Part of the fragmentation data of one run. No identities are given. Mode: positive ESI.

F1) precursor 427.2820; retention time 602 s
* 85.0302	15
* 150.9801	5
* 177.9309	6
* 183.0266	5
* 183.1015	4
* 184.0746	12
* 185.0758	5
* 185.1135	5
* 204.9152	6
* 209.0148	7
* 210.9614	6
* 220.8632	6
* 233.9603	5
* 240.0349	7
* 243.8473	4
* 255.0536	6
* 267.2685	7
* 277.1156	5
* 311.0858	8
* 333.1710	5
* 335.1845	6
* 339.2112	4
* 343.7258	6
* 353.9908	5
* 358.7744	5
* 365.3654	6
* 377.7586	6
* 378.8443	4
* 386.9190	5
* 389.0443	7
* 410.2497	7
* 412.2749	5
* 424.3364	9
* 425.1679	4
* 425.3513	4
* 427.2881	100

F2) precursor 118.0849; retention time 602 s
* 76.9325	8
* 94.9450	13
* 106.0037	10
* 114.9548	6
* 118.0848	100

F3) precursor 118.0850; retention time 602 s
* 116.9689	10
* 117.9584	11
* 118.0284	3
* 118.0848	100

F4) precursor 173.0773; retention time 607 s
* 113.9404	7
* 130.0566	6
* 131.9287	7
* 132.9545	7
* 133.9278	24
* 149.9590	5
* 151.9309	7
* 154.9557	8
* 169.0003	8
* 173.0781	100

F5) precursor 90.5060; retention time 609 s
* 77.9976	10
* 78.9982	84
* 79.0169	60
* 83.9973	25
* 88.0025	100
* 88.0231	26

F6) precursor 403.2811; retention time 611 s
* 82.9449	6
* 86.0950	8
* 105.0426	7
* 120.0823	5
* 125.0024	5
* 130.9998	11
* 183.9931	6
* 184.0772	24
* 186.0243	8
* 188.0605	9
* 190.0924	7
* 220.0325	7
* 228.1100	6
* 237.1035	10
* 259.1171	7
* 259.2260	6
* 276.1248	5
* 283.0143	7
* 293.1560	8
* 313.2398	5
* 313.8742	5
* 334.9915	7
* 335.7793	7
* 337.1936	7
* 341.9299	5
* 345.2046	5
* 351.2712	6
* 358.3051	6
* 371.2392	8
* 380.7488	7
* 386.0287	6
* 389.7636	15
* 390.7521	18
* 400.7537	6
* 401.2960	20
* 403.2805	100

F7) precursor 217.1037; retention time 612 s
* 109.0996	8
* 117.0658	4
* 132.9537	5
* 133.9281	22
* 134.9320	5
* 148.9726	5
* 149.0730	5
* 151.9377	4
* 174.9550	6
* 177.1145	6
* 192.9705	4
* 193.9590	5
* 215.1238	4
* 217.1032	100

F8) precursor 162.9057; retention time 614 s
* 84.9543	55
* 103.0378	88
* 105.0328	88
* 123.0126	67
* 127.9710	36
* 130.9614	70
* 136.0543	100
* 162.9087	67

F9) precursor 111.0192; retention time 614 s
* 78.0006	15
* 79.0012	13
* 83.9944	11
* 84.9944	10
* 88.0036	50
* 88.0242	14
* 89.0003	9
* 91.0083	11
* 93.0004	19
* 93.9989	9
* 97.0084	100
* 97.0313	8
* 97.9859	12
* 98.0026	19
* 99.0100	7
* 99.9428	7
* 100.0122	23
* 100.0290	10
* 106.0126	20
* 109.0185	10
* 111.0220	22

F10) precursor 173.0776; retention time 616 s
* 112.9315	5
* 131.0557	6
* 132.9522	8
* 133.1033	10
* 142.0560	4
* 173.0770	100

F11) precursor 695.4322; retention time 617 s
* 95.0836	2
* 157.0138	2
* 184.0718	18
* 185.0735	3
* 199.1510	2
* 229.0738	3
* 240.0300	2
* 249.0788	2
* 260.1057	2
* 292.1997	2
* 305.8950	2
* 331.1615	2
* 362.1991	2
* 367.1934	100
* 368.1949	21
* 369.1965	5
* 369.2338	2
* 380.2755	4
* 385.2023	3
* 415.0001	3
* 435.7614	2
* 436.3054	2
* 504.0056	2
* 529.8601	2
* 534.8802	2
* 535.3889	6
* 536.4224	3
* 586.6571	3
* 659.0099	2
* 681.4080	2
* 691.4628	2
* 692.3913	2
* 692.5211	3
* 692.5616	4
* 692.6093	3
* 693.5283	3

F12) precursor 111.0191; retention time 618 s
* 78.9974	6
* 82.9977	7
* 83.9961	15
* 87.0031	10
* 88.0031	100
* 88.9943	9
* 91.0081	19
* 92.9676	7
* 93.0011	6
* 95.0203	8
* 96.9919	11
* 97.0096	40
* 97.9983	12
* 100.0122	36
* 101.0091	7
* 106.0117	9
* 109.0167	20
* 111.0170	9

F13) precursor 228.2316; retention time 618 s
* 98.9755	4
* 144.9915	7
* 162.9706	4
* 166.9740	3
* 187.0064	5
* 204.9632	3
* 205.9864	5
* 210.2147	6
* 228.2307	100

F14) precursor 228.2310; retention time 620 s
* 115.9672	8
* 118.9730	6
* 126.9673	8
* 135.1152	4
* 144.9743	10
* 145.9519	6
* 146.9402	7
* 158.0118	15
* 168.9764	5
* 184.0233	6
* 184.8906	7
* 186.1223	9
* 186.9542	11
* 187.9816	7
* 201.9689	5
* 204.1224	9
* 228.2309	100

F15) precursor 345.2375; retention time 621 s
* 83.9982	10
* 136.0584	8
* 158.0917	7
* 164.0726	5
* 177.1613	6
* 184.0730	4
* 201.0421	9
* 201.9900	9
* 203.1444	10
* 211.0631	4
* 215.0000	8
* 245.8764	5
* 247.1154	6
* 249.0780	8
* 264.2668	5
* 272.0999	7
* 283.1269	6
* 284.8277	7
* 286.9547	7
* 287.2243	3
* 305.1709	6
* 305.2379	3
* 327.8886	8
* 343.2018	43
* 345.2413	100

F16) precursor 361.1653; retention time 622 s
* 131.0028	12
* 134.9943	11
* 150.9760	20
* 154.9923	11
* 156.9535	11
* 164.9709	9
* 164.9942	29
* 167.0115	12
* 169.0020	12
* 171.0316	10
* 176.9970	12
* 181.0179	10
* 183.0272	19
* 184.9858	11
* 185.0081	10
* 188.9980	19
* 189.0353	12
* 199.0290	17
* 207.0206	16
* 207.8300	11
* 211.0246	18
* 225.0381	20
* 229.0367	14
* 235.0329	11
* 237.0394	11
* 247.0405	11
* 251.0573	18
* 252.0756	11
* 254.0429	10
* 263.0536	16
* 265.0500	19
* 343.2035	20
* 345.1951	13
* 359.1594	30
* 359.2495	17
* 361.1678	100

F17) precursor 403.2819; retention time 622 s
* 123.0422	1
* 139.0043	1
* 148.9926	1
* 158.0225	2
* 164.0028	1
* 169.0149	1
* 172.9981	2
* 179.0054	2
* 184.0700	1
* 187.0070	1
* 193.0503	1
* 201.0556	2
* 210.0408	1
* 213.0180	1
* 225.0060	2
* 245.0598	1
* 248.0604	1
* 252.0889	2
* 252.2671	1
* 254.1282	2
* 269.0498	2
* 277.0991	1
* 312.0736	2
* 320.0858	2
* 343.1949	12
* 344.1767	2
* 344.2066	1
* 354.7690	1
* 361.1949	3
* 364.1080	1
* 365.1618	1
* 380.7618	2
* 381.2543	2
* 401.2617	1
* 401.3376	2
* 403.2798	100

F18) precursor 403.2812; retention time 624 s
* 132.0025	8
* 135.0115	8
* 147.0413	12
* 169.0579	12
* 171.1471	8
* 172.0233	7
* 180.0345	11
* 184.0556	7
* 184.0776	10
* 192.0405	7
* 197.0087	8
* 207.0167	8
* 208.0184	8
* 221.2342	10
* 221.9022	9
* 225.0091	9
* 232.1305	8
* 245.0681	8
* 262.0460	8
* 280.1082	10
* 288.1420	9
* 315.2673	9
* 321.0064	10
* 341.1627	7
* 343.1927	17
* 345.2114	9
* 359.2516	7
* 361.1722	13
* 362.1548	7
* 368.7821	10
* 371.2497	16
* 372.2629	8
* 380.7436	8
* 389.2491	17
* 401.3367	10
* 403.2824	100

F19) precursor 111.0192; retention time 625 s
* 78.9998	61
* 84.9939	17
* 88.0031	79
* 88.0224	17
* 91.0051	26
* 92.0029	17
* 96.0062	8
* 97.0099	69
* 97.9987	20
* 99.9452	10
* 100.0124	100
* 102.9455	14
* 103.9473	11
* 109.0198	38
* 111.0208	12

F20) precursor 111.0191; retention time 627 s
* 78.9972	63
* 79.9961	28
* 83.9967	37
* 87.0034	27
* 88.0027	100
* 90.0063	20
* 91.0091	17
* 93.9170	26
* 93.9953	18
* 97.0091	41
* 98.0050	16
* 99.0125	11
* 100.0042	13
* 100.0189	21
* 106.0132	34
* 109.0157	18

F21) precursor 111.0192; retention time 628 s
* 78.9973	29
* 83.9962	56
* 87.0014	35
* 88.0022	100
* 88.0218	18
* 88.0930	10
* 89.0034	19
* 96.0074	14
* 97.0112	64
* 98.0018	13
* 99.9955	18
* 100.0131	40
* 106.0091	9

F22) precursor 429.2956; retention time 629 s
* 85.0267	2
* 130.9977	3
* 153.1228	3
* 167.1069	2
* 177.0400	3
* 184.0693	3
* 189.0117	3
* 225.0983	3
* 266.2836	3
* 271.2054	3
* 301.1107	2
* 321.8040	2
* 324.2657	3
* 326.8214	3
* 328.2226	3
* 343.1221	3
* 356.8970	2
* 357.1563	3
* 360.9690	2
* 376.2432	3
* 376.2725	3
* 380.2801	3
* 385.9052	3
* 386.7607	7
* 387.2930	3
* 396.2527	2
* 408.3163	2
* 409.3001	2
* 426.2935	2
* 427.1949	3
* 427.2390	9
* 427.3024	19
* 427.3553	3
* 427.7251	3
* 427.7696	2
* 429.2951	100

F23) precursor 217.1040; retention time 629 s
* 130.9946	7
* 133.9300	17
* 137.9185	9
* 149.0152	11
* 154.1448	4
* 174.9582	10
* 174.9900	15
* 189.0907	8
* 192.9697	20
* 194.0016	9
* 199.8945	9
* 215.0614	11
* 217.1029	100

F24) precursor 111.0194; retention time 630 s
* 78.0008	6
* 78.9997	29
* 79.9976	15
* 88.0037	100
* 89.0005	10
* 90.9676	11
* 91.0097	10
* 97.0084	29
* 97.9986	5
* 100.0101	11
* 100.9247	3
* 106.0109	7
* 109.0234	13

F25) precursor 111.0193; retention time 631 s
* 78.0010	13
* 79.0009	26
* 83.9966	26
* 84.9913	14
* 87.0057	28
* 88.0031	100
* 92.9992	9
* 96.0094	12
* 97.0077	67
* 97.9936	11
* 99.0462	8
* 100.0120	82
* 100.9835	7
* 108.0112	9
* 109.0170	34
* 111.0217	12

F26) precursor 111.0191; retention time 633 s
* 78.9995	67
* 79.9969	42
* 83.9956	52
* 88.0028	100
* 89.0032	21
* 92.0851	13
* 97.0088	69
* 97.9948	46
* 98.8826	12
* 99.0074	49
* 100.0071	36
* 101.0126	23
* 106.0113	48

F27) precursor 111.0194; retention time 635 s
* 77.9976	11
* 78.9981	52
* 83.9951	30
* 87.0024	39
* 88.0028	100
* 89.0020	14
* 97.0103	70
* 98.0011	47
* 99.0150	18
* 100.0132	52
* 101.0107	9
* 106.0165	32
* 111.0164	16

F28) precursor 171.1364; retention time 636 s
* 146.9951	4
* 151.9895	4
* 161.9731	4
* 165.0075	6
* 171.1371	100

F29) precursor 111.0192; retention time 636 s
* 78.9982	69
* 83.9974	24
* 88.0043	100
* 89.0002	13
* 92.9966	9
* 93.9980	12
* 94.9141	15
* 97.0102	23
* 98.0045	10
* 99.0136	12
* 100.0112	13
* 101.0088	55
* 106.0133	11

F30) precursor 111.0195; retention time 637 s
* 77.9988	27
* 78.9993	13
* 82.9899	17
* 84.9968	22
* 87.0005	15
* 88.0033	72
* 89.0053	21
* 92.0075	40
* 97.0087	93
* 98.0052	18
* 100.0106	100
* 100.0490	18
* 106.0120	21

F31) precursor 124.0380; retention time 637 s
* 78.0336	2
* 80.0484	2
* 115.9635	1
* 124.0381	100

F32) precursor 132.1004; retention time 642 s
* 86.0961	100
* 87.1023	18
* 92.9997	4
* 100.0144	12
* 111.0187	20
* 112.0117	9
* 115.9646	7
* 120.0202	6
* 121.9653	6
* 128.9590	3
* 132.0993	71

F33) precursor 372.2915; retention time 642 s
* 76.0224	6
* 87.0262	7
* 95.0816	4
* 101.0408	4
* 107.0321	8
* 109.1042	6
* 156.9561	8
* 159.0737	5
* 187.9725	7
* 194.9961	6
* 219.9003	10
* 224.8819	5
* 225.1970	4
* 233.0718	6
* 254.1245	7
* 264.8103	6
* 266.1777	5
* 268.3055	24
* 283.2452	7
* 285.0034	5
* 290.9542	4
* 298.9586	4
* 307.9379	4
* 311.8737	3
* 314.9989	8
* 326.2898	7
* 327.2931	7
* 329.1993	3
* 334.8547	4
* 337.2453	5
* 355.2999	5
* 362.2558	8
* 366.9311	6
* 370.2720	4
* 370.3047	8
* 372.2922	100

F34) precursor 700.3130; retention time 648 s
* 101.0702	1
* 121.0987	1
* 124.9996	6
* 184.0723	100
* 185.0709	3
* 264.2710	2
* 278.9224	1
* 502.4955	1
* 548.7164	1
* 581.2404	1
* 608.0535	1
* 637.3088	2
* 659.2886	24
* 660.2924	8
* 661.2943	3

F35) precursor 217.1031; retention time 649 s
* 128.9841	8
* 133.9279	5
* 135.0738	3
* 135.9282	15
* 173.9800	8
* 174.9571	14
* 176.9463	13
* 181.9667	8
* 191.9688	7
* 192.9624	9
* 194.9643	7
* 217.1024	100

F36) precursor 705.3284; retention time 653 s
* 86.0947	1
* 124.9983	2
* 184.0715	100
* 185.0739	6
* 186.0759	1
* 264.2563	1
* 361.1478	1
* 409.1752	5
* 621.2303	2
* 677.2990	3
* 685.3509	1
* 701.5048	1
* 701.5589	1
* 702.4855	1
* 703.5735	29
* 705.3284	68

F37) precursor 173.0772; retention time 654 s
* 130.0525	7
* 133.9297	10
* 151.9435	4
* 154.9618	10
* 173.0768	100

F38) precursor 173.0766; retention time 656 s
* 87.0436	6
* 104.9908	8
* 130.9992	7
* 131.0855	5
* 133.9306	7
* 151.9400	16
* 167.9769	13
* 173.0788	100

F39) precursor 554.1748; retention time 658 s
* 191.0004	3
* 193.1345	2
* 207.0314	24
* 209.0259	3
* 223.0616	66
* 224.0654	11
* 225.0436	37
* 226.0477	4
* 227.0405	4
* 248.9799	3
* 265.0162	2
* 266.9960	14
* 267.9954	3
* 268.9814	3
* 281.0479	22
* 282.0500	7
* 285.0068	19
* 286.0092	3
* 297.0823	9
* 298.0818	7
* 299.0580	21
* 300.0581	8
* 301.0603	5
* 303.0210	4
* 344.9725	3
* 355.0701	35
* 356.0710	23
* 357.0669	6
* 358.0566	3
* 371.1000	100
* 372.1003	29
* 373.0898	6
* 374.0954	7
* 445.1184	4
* 446.1228	3
* 527.9927	4

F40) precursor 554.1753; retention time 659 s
* 87.0446	4
* 207.0307	31
* 208.0308	9
* 209.0357	5
* 223.0607	54
* 224.0636	8
* 225.0438	48
* 226.0338	8
* 226.0606	7
* 227.0356	10
* 245.2357	4
* 266.9988	20
* 281.0199	7
* 281.0502	40
* 282.0562	7
* 283.0497	11
* 285.0080	17
* 286.0085	8
* 287.0045	4
* 297.0849	14
* 299.0608	37
* 300.0648	5
* 301.0705	5
* 341.0089	6
* 341.4013	5
* 355.0697	40
* 356.0673	17
* 357.0643	7
* 359.0220	5
* 371.0245	6
* 371.1024	100
* 372.1040	25
* 373.0961	22
* 424.9936	5
* 463.2807	4
* 519.1375	5

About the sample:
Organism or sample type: Mus musculus
Acquired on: maXis
Title: CalTech murine model autism study
